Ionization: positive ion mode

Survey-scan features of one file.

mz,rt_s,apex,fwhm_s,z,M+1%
1041.499,854,3.7e1,6,-,-
650.416,855,8.3e1,9,-,-
343.229,855,6.4e1,7,-,-
233.154,855,5.9e1,11,-,-
879.560,855,5.2e1,8,-,-
808.455,855,4.9e1,3,-,-
382.244,855,4.9e1,8,-,-
145.954,855,4.5e1,5,-,-
426.201,855,4.4e1,24,-,-
997.331,855,4.0e1,8,-,-
660.419,855,3.8e1,4,-,-
993.581,855,3.5e1,7,-,-
852.540,855,3.5e1,7,-,-
503.360,855,6.9e1,22,-,-
661.418,855,6.0e1,9,-,-
816.939,855,5.3e1,5,-,-
636.416,855,3.8e1,3,-,-
935.333,855,3.5e1,3,-,-
628.454,856,6.3e1,4,-,-
1025.499,856,6.2e1,14,-,-
505.354,856,5.7e1,6,-,-
382.252,856,4.4e1,8,-,-
851.417,856,7.3e1,21,-,-
787.499,856,5.6e1,6,-,-
263.235,856,4.8e1,6,-,-
805.514,856,4.2e1,4,-,-
657.452,856,4.1e1,3,-,-
512.232,856,3.6e1,5,-,-
851.431,857,8.5e1,9,-,-
475.337,857,8.3e1,11,-,-
643.447,857,6.8e1,6,-,-
771.493,857,6.2e1,4,-,-
910.989,857,4.6e1,5,-,-
1009.545,857,3.4e1,4,-,-
517.354,857,1.1e2,13,-,-
1002.595,857,9.3e1,5,-,-
291.195,857,7.1e1,4,-,-
661.407,857,6.6e1,5,-,-
587.413,857,5.9e1,6,-,-
923.496,857,4.9e1,5,-,-
847.486,857,4.3e1,8,-,-
579.386,857,4.2e1,3,-,-
968.627,857,4.2e1,5,-,-
673.298,857,4.1e1,6,-,-
736.493,857,3.9e1,9,-,-
499.342,857,3.7e1,6,-,-
623.429,858,1.1e2,9,1,51
381.244,858,8.8e1,11,-,-
184.985,858,7.1e1,15,-,-
642.452,858,5.5e1,5,-,-
613.484,858,4.1e1,4,-,-
545.386,858,4.1e1,9,-,-
462.228,858,1.1e2,10,2,59
815.466,858,8.3e1,4,-,-
625.443,858,6.5e1,11,-,-
841.541,858,6.0e1,6,-,-
337.269,858,5.9e1,13,-,-
512.240,858,3.8e1,2,-,-
772.506,858,3.6e1,3,-,-
898.588,859,7.3e1,6,-,-
463.224,859,6.8e1,7,-,-
307.224,859,5.6e1,11,-,-
856.539,859,4.3e1,19,-,-
145.957,859,3.7e1,22,-,-
860.483,859,3.5e1,7,-,-
641.442,859,1.2e2,10,-,-
463.231,859,7.3e1,10,-,-
391.278,859,4.3e1,4,-,-
823.458,859,4.1e1,5,-,-
607.300,859,3.8e1,6,-,-
687.484,860,6.9e1,7,-,-
906.500,860,4.8e1,6,-,-
912.608,861,1.1e2,11,1,55
811.524,861,4.1e1,5,-,-
463.731,861,3.5e1,10,-,-
967.610,862,7.7e1,10,1,62
786.469,862,4.0e1,5,-,-
513.241,862,8.1e1,10,-,-
669.288,862,4.9e1,6,-,-
535.386,862,4.6e1,11,-,-
907.518,862,3.7e1,13,-,-
515.369,863,1.0e2,27,1,38
905.504,863,9.6e1,11,-,-
835.433,863,9.0e1,16,1,58
713.452,863,4.6e1,6,-,-
787.482,863,3.9e1,7,-,-
829.468,863,1.1e2,9,-,-
794.500,863,9.2e1,10,-,-
898.589,863,7.2e1,4,-,-
727.474,863,5.3e1,10,-,-
986.590,863,4.2e1,3,-,-
673.457,864,9.2e1,4,1,54
791.418,864,5.0e1,7,-,-
816.464,864,4.6e1,5,-,-
140.995,864,3.7e1,19,-,-
718.453,864,1.0e2,10,-,-
367.145,864,5.4e1,5,-,-
628.458,864,5.2e1,9,-,-
672.283,864,4.6e1,6,-,-
771.482,864,4.6e1,7,-,-
752.494,865,1.1e2,12,-,-
182.962,865,6.8e1,40,-,-
470.279,865,5.0e1,4,-,-
703.274,865,3.7e1,5,-,-
863.470,865,3.6e1,7,-,-
726.472,865,9.9e1,8,-,-
582.420,865,9.5e1,20,-,-
673.444,865,8.1e1,4,-,-
810.532,865,7.7e1,15,-,-
713.465,865,3.7e1,6,-,-
786.492,865,3.5e1,2,-,-
369.141,865,3.5e1,5,-,-
775.431,866,7.5e1,15,-,-
687.286,866,6.4e1,7,-,-
804.497,866,4.6e1,14,-,-
732.563,866,4.3e1,8,-,-
828.423,866,4.3e1,6,-,-
835.417,866,8.9e1,7,-,-
837.428,866,5.6e1,7,-,-
645.442,866,5.4e1,5,-,-
753.497,866,5.2e1,9,-,-
533.368,866,5.2e1,7,-,-
671.292,867,9.5e1,12,-,-
762.491,867,5.0e1,4,-,-
419.702,867,4.2e1,15,-,-
367.247,867,3.5e1,6,-,-
638.436,867,7.4e1,14,-,-
149.025,867,7.0e1,4,-,-
712.455,868,7.2e1,16,-,-
583.430,868,6.9e1,9,-,-
803.479,868,1.3e2,10,-,-
719.459,868,5.1e1,4,-,-
830.469,868,5.0e1,5,-,-
643.447,868,4.9e1,4,-,-
703.287,868,4.4e1,15,1,47
984.592,868,4.0e1,11,1,68
717.421,869,8.8e1,13,-,-
825.545,869,6.4e1,10,-,-
770.482,869,4.0e1,4,-,-
899.479,869,3.9e1,4,-,-
139.988,869,3.8e1,16,-,-
672.291,869,3.6e1,5,-,-
601.433,869,1.0e2,9,-,-
512.237,869,6.2e1,24,2,59
670.292,869,4.4e1,19,-,-
803.488,870,1.1e2,5,-,-
726.465,870,7.0e1,4,-,-
712.465,870,6.8e1,9,-,-
391.283,870,4.1e1,10,-,-
243.883,871,7.8e1,9,-,-
834.449,871,6.1e1,13,-,-
806.469,871,5.6e1,5,-,-
762.482,871,5.0e1,10,-,-
808.490,871,7.8e1,4,-,-
807.447,871,6.4e1,11,-,-
877.523,871,5.6e1,9,-,-
679.408,871,4.6e1,6,-,-
738.501,871,4.5e1,13,-,-
637.269,872,1.6e2,8,1,45
759.464,872,1.2e2,9,1,61
639.281,872,9.6e1,20,-,-
804.480,872,4.4e1,14,-,-
256.262,872,1.5e2,14,-,-
760.465,872,6.6e1,6,-,-
785.493,872,6.0e1,13,-,-
517.354,872,5.6e1,11,1,49
636.262,872,3.8e1,12,-,-
820.479,872,3.8e1,10,-,-
881.409,872,3.6e1,11,-,-
773.428,873,5.5e1,4,-,-
661.397,873,5.2e1,8,-,-
815.441,873,1.5e2,11,1,57
417.195,873,1.1e2,9,2,50
826.520,873,9.0e1,10,-,-
638.445,873,6.6e1,7,-,-
584.432,873,5.8e1,4,-,-
823.519,873,5.7e1,4,-,-
791.412,873,5.6e1,6,-,-
736.485,873,5.1e1,8,-,-
741.457,873,4.9e1,11,-,-
605.369,873,3.4e1,4,-,-
625.446,874,1.2e2,20,1,54
761.480,874,9.2e1,12,-,-
808.507,874,7.9e1,8,1,75
461.326,874,7.7e1,12,-,-
417.695,874,4.9e1,5,-,-
777.471,874,7.5e1,7,-,-
631.401,874,6.5e1,21,-,-
497.317,874,3.8e1,5,-,-
757.471,874,3.6e1,5,-,-
365.126,874,3.4e1,8,-,-
833.439,875,9.6e1,16,-,-
784.479,875,9.2e1,7,1,75
583.420,875,9.0e1,14,-,-
663.408,875,5.1e1,6,-,-
513.244,875,4.2e1,7,-,-
732.560,875,4.0e1,18,-,-
601.424,876,1.5e2,14,-,-
618.426,876,1.1e2,16,-,-
829.503,876,8.7e1,7,-,-
649.410,876,6.7e1,12,-,-
834.462,876,5.4e1,10,-,-
383.262,876,4.8e1,6,-,-
840.535,876,4.1e1,3,-,-
650.421,876,3.6e1,8,-,-
661.408,876,5.9e1,11,-,-
657.456,876,5.0e1,8,-,-
798.529,876,4.1e1,3,-,-
643.451,877,7.8e1,9,-,-
826.535,877,7.2e1,4,-,-
645.404,877,4.6e1,7,-,-
391.274,877,4.1e1,5,-,-
809.522,877,3.9e1,3,-,-
875.497,878,7.6e1,4,-,-
243.887,878,6.7e1,7,-,-
381.239,878,5.7e1,13,-,-
640.292,878,3.8e1,5,-,-
665.408,878,3.5e1,9,-,-
723.442,878,3.5e1,8,-,-
634.420,878,7.0e1,27,-,-
584.424,878,6.5e1,11,1,57
787.490,878,5.8e1,11,-,-
418.703,878,5.2e1,9,-,-
859.525,878,5.0e1,10,1,58
315.195,878,3.8e1,9,-,-
609.447,878,3.7e1,3,-,-
989.561,879,1.0e2,3,-,-
177.054,879,6.9e1,43,-,-
619.430,879,6.1e1,3,-,-
876.515,879,4.7e1,6,-,-
870.556,879,4.1e1,8,-,-
673.459,879,9.0e1,6,1,45
990.549,879,7.0e1,8,-,-
707.451,879,4.0e1,7,-,-
515.332,879,3.9e1,5,-,-
294.246,879,3.8e1,4,-,-
497.311,880,1.1e2,10,-,-
501.358,880,9.5e1,12,-,-
672.412,880,5.8e1,5,-,-
335.257,880,4.3e1,7,-,-
643.457,880,1.0e2,13,-,-
703.442,880,8.4e1,9,-,-
328.252,880,6.8e1,7,-,-
984.583,880,5.6e1,9,-,-
643.267,880,3.6e1,4,-,-
721.451,881,1.3e2,10,1,49
989.548,881,1.1e2,24,-,-
875.511,881,8.6e1,5,-,-
627.278,881,7.2e1,6,-,-
265.068,881,6.5e1,7,-,-
238.180,881,5.5e1,10,-,-
821.510,881,5.2e1,9,-,-
639.411,881,3.7e1,7,-,-
749.404,881,3.5e1,4,-,-
766.507,881,1.0e2,5,1,60
243.882,881,5.5e1,6,-,-
265.187,881,5.3e1,6,-,-
761.456,882,1.2e2,4,1,43
487.344,882,8.5e1,7,-,-
498.310,882,4.2e1,9,-,-
260.239,882,4.1e1,11,-,-
263.958,882,1.3e2,7,-,-
752.494,882,1.3e2,16,-,-
389.183,882,9.7e1,10,2,43
739.484,882,9.1e1,11,-,-
655.277,882,5.9e1,6,-,-
505.351,882,4.4e1,10,-,-
643.277,882,4.2e1,12,1,63
656.294,882,4.0e1,6,-,-
829.504,882,3.9e1,3,-,-
751.391,882,3.6e1,5,-,-
657.302,882,3.4e1,5,-,-
264.867,883,1.1e2,8,-,-
727.455,883,3.9e1,7,-,-
717.393,883,6.2e1,7,-,-
654.435,883,4.6e1,5,-,-
595.471,883,3.9e1,12,-,-
877.531,884,5.4e1,6,-,-
644.470,884,5.2e1,8,-,-
704.441,884,4.8e1,5,-,-
335.261,884,3.9e1,5,-,-
391.281,884,3.8e1,4,-,-
650.408,884,3.7e1,7,-,-
295.250,884,3.6e1,8,-,-
264.540,884,1.5e2,7,-,-
326.234,884,5.5e1,4,-,-
803.495,884,5.5e1,5,-,-
632.408,884,5.2e1,18,-,-
515.346,884,4.8e1,3,-,-
311.243,884,4.5e1,9,-,-
823.385,884,4.3e1,7,-,-
236.163,884,3.6e1,6,-,-
798.524,884,3.5e1,13,-,-
822.535,885,1.0e2,9,1,51
808.519,885,9.2e1,11,-,-
990.549,885,7.1e1,3,-,-
733.389,885,6.0e1,5,-,-
673.445,885,5.9e1,3,-,-
583.424,885,4.6e1,3,-,-
294.246,885,4.2e1,5,-,-
923.306,885,3.8e1,3,-,-
328.246,885,6.3e1,3,-,-
809.511,885,4.2e1,3,-,-
390.180,886,5.4e1,8,2,46
417.196,886,6.3e1,8,-,-
712.452,886,5.6e1,12,-,-
790.504,886,3.5e1,4,-,-
687.295,887,6.9e1,11,-,-
672.423,887,6.1e1,7,-,-
738.492,887,1.1e2,3,-,-
819.480,887,7.4e1,9,-,-
265.259,887,7.3e1,6,-,-
669.298,887,3.8e1,4,-,-
654.301,888,6.7e1,9,-,-
610.449,888,6.0e1,2,-,-
814.530,888,5.7e1,8,-,-
960.589,888,3.5e1,8,-,-
773.409,888,6.1e1,8,1,53
685.284,888,5.5e1,6,-,-
703.287,888,4.2e1,4,-,-
391.289,888,3.7e1,4,-,-
659.310,889,6.1e1,3,-,-
990.535,889,3.8e1,5,-,-
620.266,889,9.8e1,9,-,-
739.497,889,4.4e1,7,-,-
965.542,889,4.1e1,8,-,-
968.585,889,3.9e1,7,-,-
585.439,889,3.8e1,7,-,-
658.300,889,3.4e1,5,-,-
973.552,890,1.1e2,10,1,61
584.422,890,6.0e1,4,-,-
317.211,890,3.9e1,8,-,-
177.054,890,7.0e1,33,-,-
265.251,890,5.6e1,6,-,-
865.423,891,3.9e1,4,1,72
640.286,891,3.6e1,8,-,-
861.525,891,8.4e1,3,-,-
863.427,891,6.8e1,5,-,-
793.514,891,5.5e1,3,-,-
489.351,891,4.9e1,12,-,-
672.416,892,5.7e1,7,-,-
284.287,892,5.4e1,10,-,-
818.439,892,4.8e1,3,-,-
686.292,892,4.7e1,5,-,-
383.248,892,4.3e1,7,-,-
638.287,892,3.5e1,3,-,-
717.408,892,1.2e2,5,1,54
791.425,892,8.6e1,3,-,-
243.885,892,7.8e1,13,-,-
349.134,892,7.5e1,8,-,-
763.483,892,7.1e1,10,-,-
184.986,892,4.8e1,25,-,-
602.430,892,4.2e1,9,-,-
717.396,893,1.1e2,7,-,-
699.411,893,4.4e1,5,-,-
864.442,893,4.2e1,7,-,-
245.879,893,4.1e1,9,-,-
145.955,893,3.8e1,11,-,-
789.932,893,3.5e1,5,-,-
409.197,893,1.2e2,8,2,50
752.468,893,1.1e2,4,-,-
555.370,893,8.5e1,8,-,-
807.539,893,7.9e1,5,-,-
767.491,893,7.4e1,8,-,-
856.404,893,4.8e1,5,-,-
781.522,893,3.7e1,4,-,-
469.279,894,1.5e2,8,1,40
349.128,894,6.9e1,4,-,-
831.502,894,4.8e1,8,-,-
475.301,894,4.7e1,8,-,-
752.481,895,1.0e2,4,-,-
830.513,895,8.5e1,9,-,-
792.520,895,1.2e2,7,1,59
263.245,895,8.6e1,6,-,-
804.493,895,6.7e1,6,-,-
820.455,895,6.3e1,3,1,56
140.996,895,3.9e1,16,-,-
806.540,896,1.4e2,8,-,-
748.484,896,1.1e2,9,-,-
780.526,896,9.5e1,10,-,-
773.388,896,7.0e1,6,-,-
712.452,896,6.1e1,5,-,-
349.227,896,6.0e1,4,-,-
631.405,896,5.3e1,9,-,-
651.420,896,4.6e1,17,-,-
578.263,896,4.1e1,3,-,-
281.246,896,3.6e1,3,-,-
609.272,896,1.5e2,10,1,45
748.472,896,1.2e2,6,1,42
381.241,896,5.1e1,7,-,-
818.436,896,4.9e1,3,-,-
659.384,896,4.0e1,3,-,-
489.357,897,9.7e1,5,1,33
753.495,897,8.7e1,16,-,-
814.504,897,6.1e1,6,-,-
861.503,897,1.5e2,5,-,-
794.515,897,1.4e2,4,1,55
354.332,897,7.0e1,3,-,-
965.513,897,6.6e1,3,-,-
960.548,897,5.8e1,4,1,73
